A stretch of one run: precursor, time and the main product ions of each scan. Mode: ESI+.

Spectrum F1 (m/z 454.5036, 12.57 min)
#ProductMz|I
454.500|1.00
226.256|0.37
254.288|0.24
226.950|0.18
343.150|0.16
282.321|0.15
252.987|0.15
252.866|0.14
158.960|0.14
162.939|0.13
198.232|0.13
385.198|0.12
170.198|0.12
189.139|0.12
255.290|0.12
182.969|0.12
232.068|0.12
437.491|0.11
258.280|0.11
228.020|0.10
436.495|0.10
286.315|0.09
334.236|0.09
404.243|0.08
452.326|0.08
256.270|0.06
296.321|0.05
308.332|0.05
387.208|0.03

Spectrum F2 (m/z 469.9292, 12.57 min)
#ProductMz|I
129.989|1.00
200.955|0.58
197.972|0.40
226.954|0.35
268.015|0.34
433.256|0.33
268.960|0.32
294.953|0.31
290.153|0.31
177.094|0.30
467.513|0.28
221.990|0.27
467.304|0.26
131.994|0.25
251.119|0.25
402.349|0.24
430.134|0.15
466.560|0.15
380.413|0.10
468.114|0.04

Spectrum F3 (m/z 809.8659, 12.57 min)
#ProductMz|I
150.129|1.00
226.954|0.30
401.940|0.24
540.901|0.20
265.973|0.18
469.930|0.18
336.929|0.18
430.924|0.18
404.921|0.16
362.934|0.15
604.366|0.14
352.892|0.13
205.153|0.13
198.961|0.13
403.855|0.12
207.994|0.12
129.994|0.11
160.036|0.11
294.933|0.11
337.931|0.11
574.169|0.11
625.523|0.11
639.034|0.10
751.613|0.10
134.999|0.10
379.920|0.10
472.918|0.10
381.306|0.10
441.948|0.10
139.116|0.10
608.881|0.10
672.453|0.10
745.753|0.10
807.512|0.10
333.952|0.10
357.009|0.10

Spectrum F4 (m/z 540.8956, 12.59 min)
#ProductMz|I
200.956|1.00
158.967|0.68
538.602|0.58
265.965|0.41
135.004|0.39
226.956|0.27
197.979|0.21
352.866|0.19
351.346|0.19
123.042|0.18
282.325|0.18
129.989|0.18
159.976|0.17
520.574|0.17
522.611|0.16
254.289|0.15
132.988|0.15
282.295|0.15
286.311|0.15
263.121|0.14
268.934|0.14
299.306|0.14
174.964|0.14
312.879|0.14
537.663|0.14
287.312|0.14
242.927|0.13
311.921|0.13
231.062|0.13
512.794|0.13
436.489|0.12
482.545|0.12
539.395|0.12
202.953|0.11
385.171|0.11
491.350|0.11

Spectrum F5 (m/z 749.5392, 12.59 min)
#ProductMz|I
703.532|1.00
704.531|0.76
226.957|0.63
709.381|0.32
710.394|0.25
711.379|0.25
705.526|0.24
542.862|0.22
135.002|0.21
298.920|0.21
352.903|0.21
745.618|0.21
570.893|0.20
200.953|0.20
617.503|0.20
691.071|0.20
270.984|0.19
473.819|0.18
616.931|0.18
704.602|0.18
420.889|0.17
158.963|0.17
401.938|0.17
202.072|0.16
243.937|0.16
339.008|0.16
705.602|0.16
599.864|0.16
150.131|0.15
430.922|0.15
336.929|0.15
407.993|0.15
338.973|0.15
233.045|0.14
304.972|0.14
613.599|0.14

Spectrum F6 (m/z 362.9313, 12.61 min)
#ProductMz|I
158.965|1.00
226.960|0.42
227.957|0.34
230.059|0.23
179.100|0.21
232.059|0.18
159.970|0.16
90.979|0.16
218.043|0.15
307.190|0.15
361.225|0.15
160.971|0.09
159.000|0.06
159.171|0.03

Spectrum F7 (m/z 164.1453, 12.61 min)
#ProductMz|I
135.106|1.00
134.097|0.70
164.146|0.65
149.122|0.37
148.113|0.27
120.082|0.22
94.084|0.15
136.108|0.13
121.092|0.13
150.124|0.13
132.070|0.12
94.065|0.12
137.021|0.12
137.107|0.12
91.051|0.11
107.085|0.11
106.068|0.10
147.103|0.10
136.133|0.09
146.096|0.09
123.101|0.08
131.074|0.07
135.926|0.04
150.143|0.03
149.938|0.03
122.033|0.02

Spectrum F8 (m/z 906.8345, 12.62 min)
#ProductMz|I
430.918|1.00
362.932|0.60
498.908|0.51
226.956|0.34
566.889|0.24
294.943|0.20
567.901|0.14
838.830|0.12
373.189|0.11
216.935|0.10
227.958|0.10
499.909|0.10
799.853|0.10
427.842|0.09
749.574|0.09
362.979|0.09
377.016|0.09
431.917|0.09
158.965|0.09
363.935|0.09
770.870|0.09
695.851|0.08
771.523|0.08
90.996|0.08
703.875|0.08
498.969|0.08
585.537|0.08
265.959|0.08
295.941|0.08
835.809|0.08
840.497|0.08
905.153|0.08
752.552|0.07
793.590|0.07
615.844|0.07
472.901|0.07

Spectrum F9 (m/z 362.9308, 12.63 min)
#ProductMz|I
158.965|1.00
159.968|0.25
344.242|0.18
230.065|0.17
232.068|0.17
240.065|0.16
333.152|0.15
226.952|0.14
233.060|0.14
269.901|0.14
315.198|0.13
245.069|0.13
90.973|0.10
241.064|0.08
227.957|0.08
320.164|0.08
361.150|0.05

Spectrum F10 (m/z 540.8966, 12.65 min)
#ProductMz|I
200.954|1.00
282.317|0.35
538.601|0.31
226.952|0.23
265.964|0.23
135.003|0.22
308.916|0.20
381.955|0.19
129.991|0.18
539.279|0.17
537.575|0.15
270.984|0.15
405.332|0.15
539.238|0.15
230.932|0.14
286.305|0.14
151.074|0.14
202.961|0.13
521.583|0.13
329.248|0.12
158.970|0.12
337.939|0.12
385.393|0.12
231.931|0.12
520.593|0.12
163.947|0.11
268.967|0.11
210.057|0.10
283.325|0.09
375.931|0.09
538.319|0.09
201.032|0.08
537.626|0.08
232.925|0.06
437.487|0.06
265.061|0.05

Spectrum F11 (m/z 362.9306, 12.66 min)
#ProductMz|I
158.966|1.00
226.955|0.30
90.975|0.18
91.061|0.17
176.970|0.17
232.065|0.16
305.209|0.15
323.119|0.15
230.053|0.15
291.232|0.13
344.246|0.13
361.199|0.09
291.079|0.08
159.108|0.07
229.094|0.06
58.887|0.04

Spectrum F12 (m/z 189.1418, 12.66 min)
#ProductMz|I
149.120|1.00
134.098|0.99
135.107|0.23
150.125|0.22
172.111|0.22
175.119|0.21
173.113|0.20
146.098|0.19
163.130|0.19
148.116|0.18
158.099|0.18
174.125|0.18
160.113|0.16
145.099|0.16
157.096|0.16
118.062|0.15
132.072|0.13
181.111|0.13
148.027|0.12
134.173|0.09

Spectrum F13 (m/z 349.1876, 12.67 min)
#ProductMz|I
349.186|1.00
219.138|0.26
174.128|0.22
195.092|0.18
335.168|0.16
262.866|0.11

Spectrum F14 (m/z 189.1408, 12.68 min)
#ProductMz|I
134.098|1.00
149.122|0.85
173.121|0.44
135.101|0.33
172.119|0.30
115.058|0.29
160.115|0.25
145.095|0.24
174.133|0.22
133.011|0.21
187.129|0.14
159.096|0.09
130.064|0.08
114.997|0.07

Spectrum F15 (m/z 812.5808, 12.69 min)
#ProductMz|I
150.129|1.00
362.932|0.27
265.965|0.24
336.934|0.19
226.956|0.17
404.913|0.16
270.986|0.16
200.952|0.13
401.946|0.12
469.931|0.12
430.918|0.11
158.968|0.11
289.181|0.10
403.955|0.09
173.086|0.09
470.934|0.09
135.113|0.09
151.131|0.09
380.965|0.09
480.226|0.08
345.147|0.08
447.922|0.08
431.926|0.08
741.851|0.08
310.923|0.07
498.900|0.07
583.881|0.07
576.848|0.07
129.985|0.07
407.953|0.07
409.135|0.07
810.849|0.07
120.082|0.07
268.970|0.07
381.306|0.07
184.072|0.06

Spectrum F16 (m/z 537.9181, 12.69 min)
#ProductMz|I
200.957|1.00
129.989|0.52
158.968|0.50
197.980|0.32
535.343|0.23
448.267|0.22
497.288|0.22
226.958|0.21
294.300|0.21
249.944|0.20
90.983|0.19
369.924|0.19
337.931|0.19
241.200|0.19
133.103|0.18
226.888|0.18
283.325|0.18
388.855|0.18
392.387|0.18
205.079|0.16
350.895|0.16
295.298|0.15
534.873|0.15
198.955|0.15
221.974|0.15
431.269|0.15
265.971|0.14
286.315|0.14
520.588|0.14
130.990|0.14
181.097|0.14
330.839|0.14
150.129|0.13
535.459|0.13
280.265|0.12
336.933|0.12

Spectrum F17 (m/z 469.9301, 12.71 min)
#ProductMz|I
129.990|1.00
200.953|0.62
197.979|0.60
226.957|0.45
116.055|0.30
227.963|0.30
158.971|0.29
385.175|0.28
307.176|0.25
341.166|0.22
159.970|0.21
395.369|0.20
468.251|0.19
130.992|0.19
132.986|0.19
302.915|0.17
187.043|0.15
467.528|0.15
468.381|0.15
464.156|0.12
90.983|0.10
128.140|0.10
263.234|0.09
60.917|0.03

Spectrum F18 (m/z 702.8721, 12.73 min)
#ProductMz|I
226.954|1.00
362.930|0.17
294.940|0.17
363.935|0.09
430.921|0.08
158.967|0.06
159.968|0.05
227.954|0.05
432.928|0.05
148.114|0.04
363.077|0.04
90.977|0.04
228.961|0.04
150.126|0.04
291.912|0.04
496.826|0.04
635.512|0.03
184.888|0.03
670.014|0.03
373.158|0.03
257.259|0.03
263.127|0.03
469.937|0.03
591.567|0.03
419.273|0.03
298.023|0.03
625.851|0.03
308.933|0.03
530.759|0.03
568.983|0.03
570.841|0.03
216.925|0.03
336.919|0.03
587.503|0.03
699.619|0.03
354.891|0.03

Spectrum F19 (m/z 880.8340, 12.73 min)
#ProductMz|I
226.954|1.00
676.866|0.83
566.896|0.81
537.919|0.69
265.963|0.64
430.923|0.63
362.935|0.56
498.916|0.50
768.771|0.43
242.930|0.41
609.907|0.40
217.112|0.39
605.903|0.39
522.595|0.38
744.855|0.37
605.967|0.36
746.884|0.36
480.348|0.35
431.914|0.35
625.876|0.35
467.201|0.34
469.936|0.34
811.660|0.34
747.804|0.33
244.995|0.32
809.852|0.32
219.111|0.32
404.920|0.32
609.873|0.32
401.950|0.31
634.895|0.31
779.008|0.31
159.973|0.30
499.901|0.30
608.885|0.28
270.978|0.28

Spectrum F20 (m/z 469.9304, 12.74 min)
#ProductMz|I
129.988|1.00
200.966|0.43
158.968|0.38
226.954|0.24
312.877|0.24
146.103|0.24
398.879|0.22
198.958|0.21
221.978|0.21
370.870|0.20
275.092|0.20
467.515|0.19
343.158|0.18
467.280|0.18
229.109|0.17
420.844|0.16
132.986|0.16
296.359|0.16
220.034|0.15
327.092|0.14
241.920|0.14
288.900|0.11
219.099|0.11
267.058|0.10
197.979|0.07
91.982|0.05

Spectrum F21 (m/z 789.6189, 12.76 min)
#ProductMz|I
226.955|1.00
789.622|0.64
522.598|0.58
755.951|0.56
294.951|0.36
158.966|0.34
362.936|0.32
244.982|0.31
719.601|0.28
150.129|0.24
310.931|0.24
586.843|0.24
655.392|0.23
472.903|0.21
605.541|0.21
572.792|0.20
378.921|0.20
129.985|0.20
242.935|0.20
523.594|0.19
249.105|0.19
524.607|0.19
529.870|0.19
401.938|0.18
709.329|0.18
227.960|0.18
761.543|0.18
156.137|0.17
270.978|0.17
676.862|0.17
750.762|0.17
337.920|0.16
570.884|0.16
447.906|0.16
427.237|0.16
581.935|0.16

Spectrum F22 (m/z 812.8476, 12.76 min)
#ProductMz|I
150.130|1.00
540.907|0.55
226.958|0.52
472.902|0.42
401.941|0.33
362.933|0.32
469.935|0.29
151.130|0.28
265.961|0.24
404.918|0.24
605.903|0.20
537.911|0.20
702.872|0.20
135.108|0.19
608.881|0.18
656.356|0.18
275.158|0.18
381.318|0.17
546.876|0.16
117.059|0.15
430.912|0.15
551.064|0.15
538.914|0.14
270.984|0.14
502.869|0.14
406.940|0.14
431.919|0.14
365.178|0.14
404.063|0.14
676.743|0.14
679.568|0.14
745.469|0.14
622.907|0.13
808.567|0.13
810.855|0.13
138.046|0.12

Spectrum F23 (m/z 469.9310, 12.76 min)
#ProductMz|I
129.987|1.00
200.953|0.34
197.977|0.29
158.962|0.17
330.882|0.17
268.964|0.17
359.152|0.17
151.132|0.16
183.074|0.16
199.000|0.16
267.126|0.15
413.236|0.13
468.238|0.12
198.978|0.12
145.099|0.11
261.133|0.11
226.959|0.09
265.026|0.09
265.966|0.09
312.888|0.04

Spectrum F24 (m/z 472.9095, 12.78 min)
#ProductMz|I
200.957|1.00
135.007|0.79
158.970|0.62
242.990|0.55
164.937|0.54
172.116|0.54
339.132|0.54
471.331|0.52
339.158|0.47
398.875|0.43
259.126|0.42
343.146|0.41
335.171|0.38
471.236|0.38
209.080|0.35
413.272|0.33
226.951|0.31
270.988|0.30
312.870|0.30
413.964|0.26
471.284|0.25
359.182|0.16

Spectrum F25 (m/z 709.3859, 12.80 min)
#ProductMz|I
709.391|1.00
226.952|0.58
200.950|0.50
294.940|0.44
447.918|0.39
450.947|0.37
345.168|0.35
150.126|0.34
362.149|0.33
677.447|0.33
290.109|0.33
218.926|0.32
321.137|0.32
216.927|0.32
227.962|0.32
457.292|0.31
430.910|0.31
226.984|0.30
158.967|0.30
270.994|0.30
470.921|0.30
707.625|0.29
607.384|0.28
608.384|0.27
129.987|0.27
287.154|0.27
340.901|0.27
301.175|0.26
469.932|0.26
439.154|0.26
295.165|0.25
401.225|0.25
265.974|0.25
302.884|0.25
304.969|0.25
437.185|0.25

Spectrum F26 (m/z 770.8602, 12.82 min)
#ProductMz|I
226.954|1.00
362.930|0.74
430.923|0.33
294.940|0.17
158.968|0.14
125.966|0.08
227.958|0.07
570.885|0.06
431.935|0.06
401.220|0.05
238.992|0.05
265.968|0.05
703.607|0.05
256.956|0.05
164.005|0.05
200.962|0.05
462.875|0.05
566.899|0.05
295.938|0.05
447.913|0.05
529.135|0.05
364.928|0.05
379.916|0.05
135.002|0.04
491.292|0.04
431.909|0.04
498.914|0.04
150.121|0.04
428.332|0.04
473.088|0.04
638.853|0.04
401.949|0.04
159.976|0.04
244.926|0.04
768.550|0.04
228.950|0.04

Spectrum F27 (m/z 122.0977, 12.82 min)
#ProductMz|I
107.075|1.00
106.065|0.71
122.097|0.56
120.087|0.34
92.050|0.29
108.078|0.25

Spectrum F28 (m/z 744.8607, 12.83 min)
#ProductMz|I
709.393|1.00
472.908|0.29
404.918|0.26
226.956|0.25
336.931|0.20
540.895|0.17
401.937|0.13
158.967|0.13
265.962|0.12
609.507|0.11
430.927|0.11
362.932|0.11
469.921|0.10
725.850|0.10
140.906|0.09
474.949|0.09
381.065|0.08
608.890|0.08
431.906|0.08
632.926|0.08
235.134|0.08
313.173|0.07
544.984|0.07
709.657|0.07
405.921|0.07
594.490|0.07
610.938|0.07
242.934|0.07
432.920|0.07
742.502|0.07
402.964|0.07
270.968|0.07
725.255|0.07
713.623|0.07
390.242|0.06
470.919|0.06

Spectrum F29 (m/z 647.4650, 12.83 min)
#ProductMz|I
647.465|1.00
226.953|0.19
441.294|0.13
347.178|0.10
200.954|0.09
239.967|0.09
282.347|0.09
644.479|0.06
632.245|0.06
217.092|0.06
158.965|0.06
378.939|0.06
416.901|0.06
442.293|0.05
122.094|0.05
394.887|0.05
466.872|0.05
242.925|0.05
385.241|0.05
496.325|0.05
249.114|0.05
430.918|0.05
510.588|0.05
399.006|0.05
644.614|0.05
645.470|0.05
447.358|0.05
643.469|0.05
363.225|0.04
443.301|0.04
129.987|0.04
298.920|0.04
403.239|0.04
218.914|0.04
265.966|0.04
434.889|0.04

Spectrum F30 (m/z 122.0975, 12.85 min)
#ProductMz|I
106.066|1.00
107.072|0.51
120.083|0.44
122.097|0.26
93.052|0.22

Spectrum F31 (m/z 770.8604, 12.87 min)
#ProductMz|I
226.955|1.00
362.929|0.34
294.945|0.27
430.922|0.27
158.966|0.19
566.899|0.14
498.908|0.12
227.956|0.09
711.419|0.08
635.883|0.07
179.076|0.06
266.983|0.06
379.966|0.06
364.937|0.06
409.164|0.05
432.916|0.05
473.083|0.05
566.840|0.05
636.903|0.05
109.086|0.05
238.180|0.05
502.871|0.05
696.759|0.05
711.369|0.05
175.037|0.05
268.944|0.05
705.592|0.05
228.956|0.04
302.960|0.04
709.386|0.04
413.264|0.04
493.125|0.04
401.236|0.04
325.180|0.04
433.914|0.04
599.118|0.04

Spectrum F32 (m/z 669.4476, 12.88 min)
#ProductMz|I
226.955|1.00
669.447|0.72
158.967|0.67
200.951|0.34
270.981|0.26
362.926|0.25
666.600|0.22
298.907|0.15
498.909|0.15
242.924|0.14
283.263|0.14
502.878|0.14
123.044|0.14
228.957|0.14
476.865|0.14
599.513|0.14
383.403|0.13
294.939|0.12
312.311|0.12
90.975|0.12
430.923|0.12
366.918|0.12
473.360|0.12
564.260|0.12
420.893|0.11
623.747|0.11
227.963|0.11
265.973|0.11
574.847|0.11
667.409|0.11
667.538|0.11
311.910|0.10
465.229|0.10
465.521|0.10
191.030|0.10
364.934|0.10

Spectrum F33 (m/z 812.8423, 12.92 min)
#ProductMz|I
150.130|1.00
540.901|0.20
226.952|0.17
469.930|0.15
472.905|0.14
430.917|0.11
362.927|0.11
158.968|0.10
404.916|0.10
566.783|0.10
401.939|0.09
498.915|0.09
673.893|0.09
151.131|0.09
608.900|0.08
265.964|0.08
566.903|0.07
689.356|0.07
474.951|0.07
165.050|0.07
368.173|0.07
520.098|0.06
538.908|0.06
702.872|0.06
746.884|0.06
239.965|0.06
472.944|0.06
539.924|0.05
473.919|0.05
159.968|0.05
810.424|0.05
122.920|0.05
575.119|0.05
770.820|0.05
770.858|0.05
809.411|0.05

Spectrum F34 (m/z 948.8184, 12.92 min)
#ProductMz|I
226.951|1.00
744.859|0.55
676.873|0.50
809.866|0.45
812.848|0.44
858.801|0.41
172.984|0.38
216.937|0.34
745.873|0.34
937.213|0.32
673.881|0.32
813.947|0.31
634.885|0.30
362.928|0.28
877.878|0.28
158.967|0.28
469.958|0.28
289.191|0.27
292.218|0.27
570.860|0.27
826.949|0.27
472.897|0.25
609.890|0.25
676.945|0.25
842.832|0.25
336.922|0.25
712.390|0.25
879.713|0.25
882.283|0.25
880.832|0.24
813.850|0.23
835.671|0.23
430.914|0.23
540.891|0.23
678.898|0.23
363.161|0.22

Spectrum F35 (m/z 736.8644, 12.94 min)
#ProductMz|I
158.965|1.00
362.928|0.89
226.953|0.56
634.888|0.44
254.150|0.37
218.920|0.37
498.909|0.36
499.923|0.36
233.139|0.34
702.856|0.33
647.853|0.32
469.937|0.32
481.898|0.31
667.580|0.31
381.302|0.30
209.086|0.29
464.911|0.29
634.854|0.29
412.095|0.29
473.927|0.29
265.959|0.28
464.208|0.28
228.956|0.28
294.965|0.28
689.858|0.28
733.589|0.28
227.956|0.27
270.982|0.27
733.610|0.27
184.077|0.26
430.926|0.26
570.860|0.26
252.964|0.26
379.916|0.26
465.225|0.26
558.832|0.26

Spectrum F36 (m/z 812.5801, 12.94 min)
#ProductMz|I
150.129|1.00
404.914|0.30
336.928|0.29
226.955|0.26
200.954|0.19
151.133|0.18
430.918|0.13
158.967|0.12
265.964|0.12
270.983|0.11
184.074|0.11
472.912|0.10
469.935|0.09
474.947|0.08
136.105|0.08
401.939|0.08
677.867|0.08
514.950|0.07
462.858|0.07
148.005|0.07
179.102|0.07
669.417|0.06
267.969|0.06
337.207|0.06
790.783|0.06
227.952|0.06
421.816|0.06
266.963|0.06
537.914|0.06
583.915|0.06
337.931|0.06
449.182|0.06
676.862|0.06
712.359|0.06
575.883|0.05
610.881|0.05

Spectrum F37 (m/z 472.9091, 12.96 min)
#ProductMz|I
135.005|1.00
200.953|0.51
227.032|0.37
323.141|0.36
130.997|0.35
158.967|0.35
471.344|0.35
129.986|0.30
305.177|0.30
240.968|0.29
402.844|0.28
262.901|0.28
267.064|0.27
226.954|0.24
298.920|0.24
223.106|0.21
193.087|0.20
306.169|0.20
209.074|0.10
244.907|0.06
261.313|0.04

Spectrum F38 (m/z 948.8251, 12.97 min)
#ProductMz|I
226.953|1.00
362.931|0.56
608.881|0.33
336.931|0.32
430.909|0.28
404.907|0.28
472.902|0.27
609.932|0.26
699.762|0.25
869.748|0.23
676.874|0.22
469.937|0.22
135.011|0.21
870.776|0.20
278.927|0.20
851.991|0.20
542.925|0.19
540.892|0.19
431.909|0.19
310.919|0.18
309.171|0.18
430.936|0.18
675.263|0.18
541.895|0.18
473.910|0.17
704.345|0.17
585.518|0.16
216.934|0.16
710.389|0.16
268.947|0.15
537.923|0.15
731.835|0.15
197.988|0.15
438.858|0.15
524.628|0.15
542.960|0.15

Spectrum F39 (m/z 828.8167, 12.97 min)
#ProductMz|I
226.953|1.00
362.925|0.31
158.968|0.31
420.893|0.30
421.885|0.25
227.956|0.23
336.936|0.20
796.862|0.19
270.971|0.18
437.187|0.18
221.119|0.18
268.960|0.17
490.944|0.17
498.880|0.16
129.996|0.16
536.280|0.16
522.611|0.16
430.919|0.15
575.171|0.15
312.016|0.15
472.927|0.15
826.663|0.15
431.941|0.14
570.884|0.14
179.076|0.14
446.899|0.14
557.266|0.14
644.838|0.13
489.895|0.13
283.108|0.13
540.886|0.13
164.143|0.13
216.934|0.13
281.947|0.13
454.865|0.13
265.972|0.12

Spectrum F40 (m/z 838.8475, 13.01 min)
#ProductMz|I
430.919|1.00
362.930|0.88
226.954|0.85
498.907|0.37
294.941|0.22
566.890|0.14
431.920|0.13
634.872|0.13
295.986|0.11
158.968|0.10
247.133|0.09
502.887|0.09
522.606|0.09
567.896|0.08
566.949|0.08
636.878|0.08
320.143|0.08
327.920|0.08
370.862|0.08
502.008|0.08
568.917|0.08
227.948|0.07
380.945|0.07
262.875|0.07
336.932|0.07
364.943|0.07
838.837|0.07
453.173|0.07
499.925|0.07
502.788|0.07
243.946|0.07
252.974|0.07
836.523|0.07
223.005|0.07
432.928|0.07
438.187|0.07
